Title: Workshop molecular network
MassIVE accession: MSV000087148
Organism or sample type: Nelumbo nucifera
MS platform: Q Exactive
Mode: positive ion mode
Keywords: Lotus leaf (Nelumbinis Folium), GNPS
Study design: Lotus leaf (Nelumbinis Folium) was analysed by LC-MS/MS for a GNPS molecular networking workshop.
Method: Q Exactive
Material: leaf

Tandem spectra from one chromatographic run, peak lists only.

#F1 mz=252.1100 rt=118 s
    189.019 / 28
    190.002 / 14
    191.085 / 100
    192.089 / 25
    197.010 / 14
    219.080 / 67
    220.085 / 31
    236.082 / 26
    250.095 / 42
    252.109 / 22

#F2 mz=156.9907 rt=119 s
    56.965 / 16
    74.938 / 26
    82.014 / 32
    84.012 / 10
    100.025 / 31
    102.022 / 10
    110.071 / 22
    115.964 / 100
    117.960 / 9
    133.975 / 9

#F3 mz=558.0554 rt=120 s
    340.996 / 7
    359.006 / 23
    360.010 / 5
    377.017 / 100
    378.021 / 20
    395.029 / 19
    401.016 / 6
    419.027 / 6

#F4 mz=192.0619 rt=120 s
    56.965 / 8
    70.981 / 7
    100.025 / 10
    110.009 / 35
    110.975 / 8
    128.019 / 100
    128.986 / 6
    129.020 / 15
    130.017 / 7
    146.029 / 9

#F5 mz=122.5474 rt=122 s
    56.965 / 41
    61.008 / 9
    70.013 / 53
    79.018 / 100
    82.014 / 27
    88.023 / 28
    100.024 / 17

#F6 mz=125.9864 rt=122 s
    60.958 / 23
    72.010 / 23
    81.015 / 52
    82.014 / 14
    83.015 / 34
    84.012 / 100
    84.960 / 93
    90.020 / 22
    101.025 / 28
    102.022 / 81

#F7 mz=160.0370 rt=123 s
    76.933 / 29
    84.960 / 14
    101.950 / 5
    116.047 / 72
    117.051 / 5
    117.960 / 100
    119.957 / 19
    135.970 / 15
    158.096 / 7
    160.037 / 15

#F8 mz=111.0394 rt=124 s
    56.965 / 23
    60.045 / 7
    70.981 / 18
    78.999 / 7
    79.018 / 12
    87.004 / 11
    88.005 / 100
    89.002 / 47
    97.010 / 34
    98.008 / 17

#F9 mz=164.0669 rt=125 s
    82.014 / 100
    83.015 / 12
    100.025 / 74
    101.025 / 10
    118.035 / 7
    123.040 / 9

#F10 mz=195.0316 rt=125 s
    56.965 / 70
    70.981 / 72
    71.952 / 40
    88.991 / 18
    97.992 / 29
    112.007 / 20
    112.967 / 100
    112.979 / 28
    113.964 / 69
    130.017 / 46

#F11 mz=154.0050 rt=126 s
    56.965 / 28
    70.981 / 61
    71.941 / 26
    72.938 / 15
    82.014 / 100
    100.025 / 93
    112.967 / 35
    113.964 / 35
    114.040 / 19
    118.035 / 12

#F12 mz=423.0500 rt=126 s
    80.948 / 13
    90.977 / 30
    107.967 / 7
    164.920 / 8
    220.935 / 14
    359.005 / 21
    375.001 / 7
    377.017 / 100
    378.021 / 13
    395.029 / 21

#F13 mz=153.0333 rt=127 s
    56.965 / 38
    70.981 / 100
    71.941 / 32
    82.014 / 38
    88.005 / 17
    100.025 / 28
    110.009 / 16
    112.967 / 51
    113.964 / 18
    128.019 / 24

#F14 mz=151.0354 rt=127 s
    56.965 / 19
    68.983 / 26
    70.981 / 35
    82.014 / 45
    86.993 / 16
    88.005 / 30
    100.025 / 31
    110.009 / 62
    128.019 / 100
    129.020 / 15

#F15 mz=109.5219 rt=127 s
    56.965 / 19
    60.045 / 7
    70.013 / 6
    71.030 / 6
    78.999 / 5
    79.018 / 19
    87.004 / 16
    88.005 / 100
    97.010 / 38

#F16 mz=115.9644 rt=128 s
    56.965 / 6
    62.024 / 19
    71.030 / 100
    72.028 / 20
    80.035 / 6
    82.014 / 6

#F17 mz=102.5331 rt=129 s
    56.965 / 100
    60.081 / 7
    70.013 / 24
    79.018 / 52
    88.024 / 15

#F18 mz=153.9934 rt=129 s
    56.965 / 31
    70.981 / 66
    71.941 / 33
    72.938 / 19
    82.014 / 100
    100.025 / 100
    112.967 / 47
    113.964 / 46
    114.040 / 20
    118.035 / 12

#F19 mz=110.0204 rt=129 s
    56.965 / 25
    60.045 / 9
    70.013 / 7
    78.999 / 7
    79.018 / 19
    87.004 / 16
    88.005 / 100
    88.023 / 13
    89.002 / 7
    97.010 / 36

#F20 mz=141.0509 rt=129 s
    56.965 / 100
    70.013 / 14
    79.018 / 34
    82.014 / 75
    83.015 / 11
    88.024 / 12
    98.962 / 12
    100.025 / 56
    116.972 / 67
    118.967 / 30

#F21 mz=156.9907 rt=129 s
    56.965 / 29
    74.938 / 28
    82.014 / 27
    84.960 / 14
    97.992 / 14
    100.025 / 29
    102.022 / 10
    110.071 / 12
    115.964 / 100
    133.975 / 10

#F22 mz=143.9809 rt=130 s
    56.965 / 15
    60.958 / 9
    70.013 / 41
    79.018 / 100
    84.012 / 11
    84.960 / 30
    88.023 / 34
    102.022 / 9
    118.967 / 21
    120.965 / 7

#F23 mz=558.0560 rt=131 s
    80.948 / 4
    340.995 / 5
    359.007 / 20
    377.017 / 100
    378.021 / 19
    395.028 / 23
    401.018 / 5
    419.025 / 5

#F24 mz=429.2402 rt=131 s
    80.948 / 11
    90.977 / 16
    107.967 / 5
    158.964 / 9
    164.920 / 13
    212.118 / 70
    219.174 / 100
    220.178 / 5
    248.112 / 5
    294.877 / 13

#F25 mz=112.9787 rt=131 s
    56.965 / 4
    62.024 / 12
    71.030 / 100
    80.035 / 13
    82.014 / 6
    88.005 / 7
    89.002 / 6

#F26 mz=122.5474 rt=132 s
    56.965 / 40
    61.008 / 7
    70.013 / 53
    79.018 / 100
    82.014 / 21
    88.023 / 28
    100.025 / 14

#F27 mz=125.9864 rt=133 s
    56.965 / 5
    60.958 / 10
    72.010 / 8
    81.015 / 24
    83.015 / 10
    84.012 / 26
    84.960 / 100
    90.020 / 8
    101.025 / 9
    102.022 / 22

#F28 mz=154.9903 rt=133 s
    56.965 / 26
    70.981 / 34
    71.941 / 29
    72.938 / 26
    82.014 / 98
    100.025 / 100
    112.967 / 38
    113.964 / 57
    114.040 / 21
    115.964 / 34

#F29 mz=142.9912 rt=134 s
    56.965 / 14
    70.013 / 41
    79.018 / 100
    82.014 / 34
    84.012 / 13
    84.960 / 42
    88.023 / 33
    100.025 / 27
    102.022 / 13
    118.967 / 42

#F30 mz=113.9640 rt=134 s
    62.024 / 14
    71.030 / 100
    72.028 / 14
    80.035 / 9
    82.014 / 7

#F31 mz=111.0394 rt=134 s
    56.965 / 40
    60.045 / 11
    70.981 / 27
    79.018 / 24
    87.004 / 16
    88.005 / 100
    88.023 / 18
    89.002 / 44
    97.010 / 41
    98.008 / 16

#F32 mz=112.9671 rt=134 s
    56.965 / 7
    62.024 / 12
    70.981 / 5
    71.030 / 100
    80.035 / 13
    82.014 / 7
    88.005 / 9
    89.002 / 8

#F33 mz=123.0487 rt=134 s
    56.965 / 40
    61.008 / 7
    70.013 / 52
    79.018 / 100
    82.014 / 20
    88.023 / 28
    100.025 / 13

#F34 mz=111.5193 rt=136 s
    56.965 / 42
    70.013 / 12
    70.981 / 27
    79.018 / 30
    87.004 / 18
    88.005 / 100
    88.023 / 17
    89.002 / 47
    97.010 / 37
    98.007 / 17

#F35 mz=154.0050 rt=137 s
    56.965 / 30
    70.981 / 58
    71.941 / 33
    72.938 / 32
    82.014 / 92
    100.025 / 100
    112.967 / 46
    113.964 / 76
    114.040 / 20
    118.035 / 13

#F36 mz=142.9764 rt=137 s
    70.013 / 38
    79.018 / 100
    82.014 / 41
    84.012 / 17
    84.960 / 68
    88.023 / 34
    100.025 / 38
    102.022 / 16
    116.972 / 19
    118.967 / 62

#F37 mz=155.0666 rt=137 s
    56.965 / 40
    70.981 / 21
    71.941 / 25
    72.938 / 32
    74.938 / 22
    82.014 / 82
    100.025 / 100
    112.967 / 33
    113.964 / 69
    115.964 / 92

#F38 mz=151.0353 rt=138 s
    56.965 / 25
    68.983 / 19
    70.981 / 43
    82.014 / 33
    86.993 / 16
    88.005 / 21
    100.025 / 32
    110.009 / 47
    128.019 / 100
    129.020 / 15

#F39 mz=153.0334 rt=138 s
    56.965 / 45
    70.981 / 100
    71.941 / 40
    71.952 / 13
    72.938 / 16
    82.014 / 30
    100.025 / 29
    112.967 / 65
    113.964 / 39
    128.019 / 18

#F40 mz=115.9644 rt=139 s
    56.965 / 30
    62.024 / 13
    71.030 / 100
    72.028 / 21
    74.938 / 7
    80.035 / 10
    82.014 / 6
    100.025 / 5

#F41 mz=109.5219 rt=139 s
    56.965 / 30
    60.045 / 8
    70.013 / 11
    71.030 / 8
    78.999 / 6
    79.018 / 30
    87.004 / 26
    88.005 / 100
    88.023 / 15
    97.010 / 37

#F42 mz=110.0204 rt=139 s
    56.965 / 31
    60.045 / 8
    70.013 / 11
    71.030 / 6
    79.018 / 29
    87.004 / 20
    88.005 / 100
    88.023 / 17
    89.002 / 6
    97.010 / 36

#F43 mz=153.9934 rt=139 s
    56.965 / 27
    70.981 / 49
    71.941 / 27
    72.938 / 34
    82.014 / 80
    100.025 / 100
    112.967 / 40
    113.964 / 80
    114.040 / 18
    118.035 / 14

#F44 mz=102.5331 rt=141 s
    56.965 / 100
    60.081 / 7
    70.013 / 27
    79.018 / 54
    88.023 / 17

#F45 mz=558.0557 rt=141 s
    80.948 / 16
    90.977 / 11
    107.967 / 8
    340.996 / 5
    359.006 / 17
    360.009 / 5
    377.017 / 100
    378.020 / 18
    395.027 / 19
    419.028 / 5

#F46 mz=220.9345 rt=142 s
    82.945 / 6
    84.960 / 10
    90.977 / 100
    98.976 / 25
    116.986 / 11
    117.042 / 6
    133.037 / 16
    146.069 / 10
    160.084 / 7
    219.174 / 18

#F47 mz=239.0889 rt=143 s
    84.960 / 92
    90.977 / 76
    104.992 / 44
    107.967 / 33
    144.987 / 17
    174.991 / 16
    194.924 / 23
    216.950 / 47
    234.961 / 38
    239.088 / 100

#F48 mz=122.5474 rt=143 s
    56.965 / 39
    61.008 / 6
    70.013 / 49
    79.018 / 100
    82.014 / 20
    88.023 / 27
    100.025 / 14

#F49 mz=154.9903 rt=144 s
    56.965 / 22
    70.981 / 23
    71.941 / 23
    72.938 / 43
    82.014 / 79
    100.025 / 100
    110.071 / 20
    112.967 / 32
    113.964 / 93
    115.964 / 32

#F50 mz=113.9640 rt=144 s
    56.965 / 13
    62.024 / 11
    71.030 / 100
    72.028 / 14
    72.938 / 6
    79.018 / 9
    80.035 / 13
    82.014 / 10
    89.002 / 10
    100.025 / 7

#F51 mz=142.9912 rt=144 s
    70.013 / 21
    79.018 / 57
    82.014 / 41
    84.012 / 15
    84.960 / 100
    88.023 / 21
    100.025 / 42
    102.022 / 15
    116.972 / 23
    118.967 / 72

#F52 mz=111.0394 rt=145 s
    56.965 / 43
    70.013 / 12
    70.981 / 31
    79.018 / 29
    87.004 / 19
    88.005 / 100
    88.023 / 16
    89.002 / 44
    97.010 / 35
    98.007 / 16

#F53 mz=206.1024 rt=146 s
    84.960 / 100
    90.977 / 6
    102.971 / 7
    115.964 / 40
    125.986 / 34
    133.975 / 6
    143.996 / 16
    146.982 / 8
    149.023 / 8
    164.920 / 6

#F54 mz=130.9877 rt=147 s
    56.965 / 43
    70.981 / 15
    88.005 / 100
    88.023 / 18
    89.002 / 38
    97.010 / 32
    98.007 / 13
    100.024 / 16
    115.964 / 23
    116.972 / 14

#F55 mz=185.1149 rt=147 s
    84.960 / 100
    101.950 / 65
    114.956 / 32
    115.964 / 21
    116.972 / 17
    118.967 / 30
    119.960 / 17
    120.965 / 16
    125.986 / 16
    141.983 / 29

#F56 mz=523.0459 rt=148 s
    80.948 / 44
    90.977 / 47
    96.922 / 18
    104.992 / 50
    107.967 / 40
    116.992 / 56
    221.003 / 41
    344.997 / 45
    346.000 / 20
    347.012 / 100

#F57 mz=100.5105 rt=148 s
    56.965 / 100
    70.013 / 23
    79.018 / 54
    88.023 / 17

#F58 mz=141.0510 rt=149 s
    56.965 / 56
    57.935 / 14
    82.014 / 59
    83.015 / 7
    98.962 / 14
    100.025 / 53
    101.025 / 8
    114.956 / 7
    116.972 / 100
    118.967 / 45

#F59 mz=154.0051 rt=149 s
    56.965 / 21
    70.981 / 32
    71.941 / 21
    72.938 / 40
    82.014 / 65
    100.025 / 100
    112.967 / 29
    113.964 / 95
    118.035 / 19
    131.974 / 18

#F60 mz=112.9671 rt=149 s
    56.965 / 29
    62.024 / 11
    70.981 / 17
    71.030 / 100
    79.018 / 23
    80.035 / 14
    82.014 / 12
    88.005 / 27
    88.023 / 10
    89.002 / 23

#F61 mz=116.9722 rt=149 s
    56.965 / 100
    70.013 / 31
    72.028 / 17
    74.938 / 15
    76.933 / 8
    79.018 / 91
    82.014 / 11
    88.023 / 28
    100.025 / 17
    116.972 / 6

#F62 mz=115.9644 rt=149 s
    56.965 / 71
    62.024 / 10
    71.030 / 100
    72.028 / 21
    72.938 / 6
    74.938 / 17
    79.018 / 6
    80.035 / 12
    82.014 / 8
    100.025 / 9

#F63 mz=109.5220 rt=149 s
    56.965 / 31
    60.045 / 7
    70.013 / 13
    71.030 / 10
    77.999 / 6
    79.018 / 33
    87.004 / 32
    88.005 / 100
    88.023 / 18
    97.010 / 37

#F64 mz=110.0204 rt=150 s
    56.965 / 33
    60.045 / 8
    70.013 / 13
    71.030 / 10
    79.018 / 33
    87.004 / 29
    88.005 / 100
    88.023 / 18
    89.002 / 7
    97.010 / 36

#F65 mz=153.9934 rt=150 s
    56.965 / 21
    70.981 / 30
    71.941 / 20
    72.938 / 42
    82.014 / 64
    100.025 / 100
    112.967 / 28
    113.964 / 100
    118.035 / 19
    131.974 / 19

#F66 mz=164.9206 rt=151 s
    82.014 / 51
    83.015 / 7
    84.012 / 10
    84.960 / 27
    100.025 / 100
    101.025 / 16
    102.022 / 20
    118.035 / 21
    123.040 / 9
    142.967 / 9

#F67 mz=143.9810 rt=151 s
    56.965 / 9
    70.981 / 8
    79.018 / 23
    84.012 / 9
    84.960 / 100
    101.025 / 8
    102.022 / 15
    118.967 / 45
    120.965 / 14
    141.983 / 13

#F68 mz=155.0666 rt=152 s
    56.965 / 26
    71.941 / 17
    72.938 / 39
    82.014 / 60
    100.025 / 100
    112.967 / 21
    113.964 / 88
    115.964 / 60
    118.035 / 19
    131.974 / 17

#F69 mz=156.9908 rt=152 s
    56.965 / 36
    72.938 / 19
    74.938 / 26
    82.014 / 29
    84.960 / 73
    97.992 / 18
    100.025 / 48
    102.022 / 18
    113.964 / 35
    115.964 / 100

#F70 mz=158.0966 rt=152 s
    56.965 / 37
    74.938 / 28
    84.960 / 84
    90.977 / 26
    97.992 / 17
    102.022 / 18
    115.964 / 100
    116.047 / 30
    117.959 / 59
    158.096 / 31

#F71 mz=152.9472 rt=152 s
    56.965 / 75
    70.981 / 100
    71.941 / 58
    72.938 / 28
    82.014 / 24
    88.991 / 22
    100.025 / 44
    112.967 / 91
    113.964 / 64
    128.019 / 35

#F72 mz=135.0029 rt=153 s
    56.965 / 100
    74.932 / 17
    74.938 / 83
    76.933 / 41
    84.960 / 61
    90.001 / 32
    92.948 / 18
    102.022 / 33
    115.964 / 74
    117.960 / 52

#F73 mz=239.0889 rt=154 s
    62.982 / 13
    80.948 / 9
    84.960 / 46
    90.977 / 83
    104.992 / 44
    107.967 / 28
    144.987 / 16
    216.950 / 27
    234.961 / 14
    239.088 / 100

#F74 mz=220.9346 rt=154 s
    82.945 / 12
    84.960 / 4
    90.977 / 100
    98.976 / 10
    117.042 / 8
    133.037 / 19
    146.069 / 10
    160.084 / 7
    164.920 / 4
    219.174 / 15

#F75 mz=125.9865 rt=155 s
    56.965 / 7
    81.015 / 8
    83.015 / 4
    84.012 / 12
    84.960 / 100
    88.005 / 13
    97.010 / 5
    101.025 / 5
    102.022 / 13
    116.972 / 5

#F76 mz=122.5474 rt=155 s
    56.965 / 38
    61.008 / 4
    70.013 / 44
    79.018 / 100
    82.014 / 24
    88.023 / 30
    100.025 / 21

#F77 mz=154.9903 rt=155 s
    56.965 / 16
    72.938 / 41
    82.014 / 63
    100.025 / 100
    112.967 / 20
    113.964 / 88
    114.040 / 18
    115.964 / 22
    118.035 / 17
    131.974 / 19

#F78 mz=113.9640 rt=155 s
    56.965 / 25
    62.024 / 10
    71.030 / 100
    72.028 / 14
    72.938 / 13
    79.018 / 21
    80.035 / 14
    82.014 / 13
    89.002 / 15
    100.025 / 13

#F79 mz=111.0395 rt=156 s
    56.965 / 43
    70.013 / 12
    70.981 / 31
    79.018 / 32
    87.004 / 29
    88.005 / 100
    88.023 / 16
    89.002 / 41
    97.010 / 38
    98.007 / 15

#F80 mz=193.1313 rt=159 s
    56.965 / 28
    62.982 / 28
    64.978 / 20
    70.981 / 28
    101.950 / 36
    110.009 / 29
    112.967 / 32
    128.019 / 100
    129.020 / 16
    130.017 / 24

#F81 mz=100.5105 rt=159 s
    56.965 / 100
    70.013 / 24
    79.018 / 54
    82.014 / 5
    88.005 / 5
    88.023 / 18

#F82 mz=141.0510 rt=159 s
    56.965 / 45
    57.935 / 13
    82.014 / 75
    83.015 / 10
    98.962 / 11
    100.025 / 74
    101.025 / 10
    116.972 / 100
    118.035 / 9
    118.967 / 43

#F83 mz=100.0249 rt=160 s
    56.965 / 100
    60.958 / 5
    70.013 / 12
    71.030 / 5
    79.018 / 36
    82.014 / 9
    88.005 / 16
    88.023 / 11
    89.002 / 8
    100.025 / 15

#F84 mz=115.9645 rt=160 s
    56.965 / 65
    62.024 / 10
    71.030 / 100
    72.028 / 19
    72.938 / 6
    74.938 / 15
    80.035 / 13
    82.014 / 13
    84.960 / 7
    100.025 / 13

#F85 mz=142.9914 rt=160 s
    79.018 / 32
    82.014 / 46
    84.012 / 18
    84.960 / 100
    88.023 / 13
    100.025 / 56
    101.025 / 15
    102.022 / 22
    116.972 / 20
    118.967 / 59

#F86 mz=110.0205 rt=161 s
    56.965 / 36
    70.013 / 15
    71.030 / 18
    77.999 / 7
    79.018 / 37
    87.004 / 34
    88.005 / 100
    88.023 / 18
    89.002 / 8
    97.010 / 39

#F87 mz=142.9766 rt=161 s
    79.018 / 30
    82.014 / 49
    83.015 / 12
    84.012 / 17
    84.960 / 100
    100.025 / 56
    101.025 / 17
    102.022 / 25
    116.972 / 19
    118.967 / 59

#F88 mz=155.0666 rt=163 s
    56.965 / 11
    72.938 / 21
    82.014 / 68
    100.025 / 100
    101.025 / 14
    112.967 / 9
    113.964 / 46
    114.040 / 18
    115.964 / 25
    118.035 / 17

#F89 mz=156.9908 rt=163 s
    56.965 / 36
    74.938 / 22
    82.014 / 62
    84.012 / 22
    84.960 / 91
    100.025 / 100
    101.025 / 24
    102.022 / 37
    113.964 / 34
    115.964 / 83

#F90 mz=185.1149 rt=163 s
    84.960 / 100
    101.950 / 87
    114.956 / 37
    115.964 / 24
    118.967 / 23
    119.960 / 23
    125.986 / 24
    141.983 / 26
    143.997 / 23
    145.009 / 23

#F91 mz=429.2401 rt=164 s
    80.948 / 38
    82.945 / 14
    90.977 / 100
    107.967 / 19
    158.964 / 67
    164.920 / 14
    212.119 / 19
    219.174 / 25
    226.951 / 14
    294.878 / 12

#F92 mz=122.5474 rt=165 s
    56.965 / 38
    61.008 / 6
    70.013 / 45
    79.018 / 100
    82.014 / 71
    83.015 / 8
    88.024 / 31
    100.025 / 54
    101.025 / 7
    118.035 / 5

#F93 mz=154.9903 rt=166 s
    56.965 / 10
    72.938 / 21
    82.014 / 81
    83.015 / 10
    100.025 / 100
    101.025 / 14
    112.967 / 11
    113.964 / 46
    114.040 / 19
    118.035 / 15

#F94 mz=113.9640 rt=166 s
    56.965 / 24
    62.024 / 12
    71.030 / 100
    72.028 / 13
    72.938 / 9
    79.018 / 20
    80.035 / 13
    82.014 / 22
    89.002 / 8
    100.025 / 18

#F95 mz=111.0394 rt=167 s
    56.965 / 59
    70.013 / 17
    70.981 / 49
    71.030 / 15
    79.018 / 41
    87.004 / 24
    88.005 / 100
    88.023 / 20
    89.002 / 45
    97.010 / 34

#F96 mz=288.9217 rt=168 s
    84.960 / 12
    90.977 / 100
    214.917 / 5
    220.934 / 6
    232.928 / 11
    250.938 / 4

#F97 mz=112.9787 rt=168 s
    56.965 / 50
    70.013 / 19
    70.981 / 31
    71.030 / 100
    72.938 / 15
    79.018 / 41
    82.014 / 31
    88.005 / 28
    89.002 / 23
    100.025 / 20

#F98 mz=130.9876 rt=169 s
    56.965 / 100
    70.981 / 48
    72.938 / 20
    82.014 / 53
    88.005 / 75
    89.002 / 28
    97.010 / 28
    100.024 / 60
    115.964 / 21
    116.972 / 23

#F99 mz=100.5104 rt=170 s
    56.965 / 100
    70.013 / 26
    79.018 / 56
    88.023 / 17

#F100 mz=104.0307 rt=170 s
    56.965 / 100
    60.081 / 14
    60.958 / 8
    70.013 / 23
    71.030 / 7
    79.018 / 49
    84.960 / 5
    87.004 / 5
    88.024 / 16

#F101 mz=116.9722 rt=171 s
    56.965 / 100
    70.013 / 32
    72.028 / 10
    74.938 / 11
    76.933 / 6
    79.018 / 77
    82.014 / 18
    84.960 / 10
    88.023 / 20
    100.025 / 19

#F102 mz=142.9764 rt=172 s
    70.981 / 7
    82.014 / 29
    83.015 / 8
    84.012 / 11
    84.960 / 100
    100.025 / 26
    101.025 / 7
    102.022 / 11
    116.972 / 11
    118.967 / 34

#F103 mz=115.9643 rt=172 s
    56.965 / 100
    62.024 / 7
    71.030 / 70
    72.028 / 15
    74.938 / 17
    79.018 / 7
    80.035 / 8
    82.014 / 14
    84.960 / 13
    100.025 / 12

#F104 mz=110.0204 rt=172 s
    56.965 / 53
    60.045 / 9
    70.013 / 21
    70.981 / 9
    71.030 / 13
    79.018 / 51
    87.004 / 28
    88.005 / 100
    88.023 / 23
    97.010 / 35

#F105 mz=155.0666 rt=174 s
    56.965 / 24
    70.981 / 12
    72.938 / 32
    82.014 / 79
    100.025 / 100
    101.025 / 15
    113.964 / 69
    114.040 / 19
    115.964 / 37
    118.035 / 15

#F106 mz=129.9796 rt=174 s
    56.965 / 100
    70.981 / 51
    82.014 / 7
    88.005 / 56
    88.023 / 12
    88.991 / 8
    97.010 / 21
    100.025 / 7
    115.964 / 15
    116.972 / 21

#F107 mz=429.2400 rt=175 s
    80.948 / 47
    82.945 / 29
    90.977 / 100
    107.967 / 19
    158.964 / 55
    164.920 / 21
    212.119 / 21
    219.174 / 24
    226.951 / 18
    232.928 / 45

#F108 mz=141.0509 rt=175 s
    56.965 / 63
    57.935 / 14
    82.014 / 89
    83.015 / 11
    98.962 / 15
    100.025 / 72
    101.025 / 10
    114.956 / 8
    116.972 / 100
    118.967 / 48

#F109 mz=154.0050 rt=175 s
    56.965 / 18
    70.981 / 33
    72.938 / 32
    82.014 / 87
    100.025 / 100
    112.967 / 11
    113.964 / 80
    114.040 / 19
    118.035 / 14
    131.974 / 13

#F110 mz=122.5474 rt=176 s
    56.965 / 41
    61.008 / 6
    70.013 / 47
    79.018 / 100
    82.014 / 50
    83.015 / 6
    88.023 / 30
    100.025 / 37
    101.025 / 4

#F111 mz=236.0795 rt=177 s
    84.960 / 100
    90.977 / 22
    107.967 / 21
    149.011 / 26
    188.955 / 12
    190.988 / 29
    204.933 / 8
    216.950 / 64
    217.952 / 13
    218.947 / 19

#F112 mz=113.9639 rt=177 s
    56.965 / 46
    70.013 / 15
    70.981 / 19
    71.030 / 100
    72.028 / 13
    72.938 / 21
    79.018 / 33
    82.014 / 30
    89.002 / 14
    100.025 / 21

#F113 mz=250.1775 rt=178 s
    84.960 / 82
    158.927 / 16
    176.938 / 12
    186.922 / 30
    204.933 / 36
    214.917 / 44
    216.950 / 25
    222.943 / 12
    232.928 / 100
    234.961 / 20

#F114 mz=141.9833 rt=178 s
    82.014 / 100
    83.015 / 14
    84.012 / 20
    84.960 / 33
    100.025 / 84
    101.025 / 14
    102.022 / 16
    116.972 / 82
    118.967 / 79
    139.988 / 23

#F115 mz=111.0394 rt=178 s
    56.965 / 64
    70.013 / 17
    70.981 / 60
    79.018 / 38
    87.004 / 28
    88.005 / 100
    88.023 / 19
    89.002 / 44
    97.010 / 35
    98.007 / 16

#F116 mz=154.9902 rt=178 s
    56.965 / 15
    70.981 / 19
    72.938 / 40
    82.014 / 91
    100.025 / 100
    113.964 / 86
    114.040 / 20
    115.964 / 17
    118.035 / 13
    131.974 / 13

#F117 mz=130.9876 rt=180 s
    56.965 / 100
    70.981 / 51
    72.938 / 26
    82.014 / 48
    88.005 / 71
    89.002 / 27
    97.010 / 26
    100.025 / 49
    115.964 / 20
    116.972 / 27

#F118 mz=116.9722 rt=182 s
    56.965 / 100
    70.013 / 31
    72.028 / 8
    74.938 / 13
    76.933 / 7
    79.018 / 71
    82.014 / 17
    84.960 / 11
    88.023 / 20
    100.025 / 17
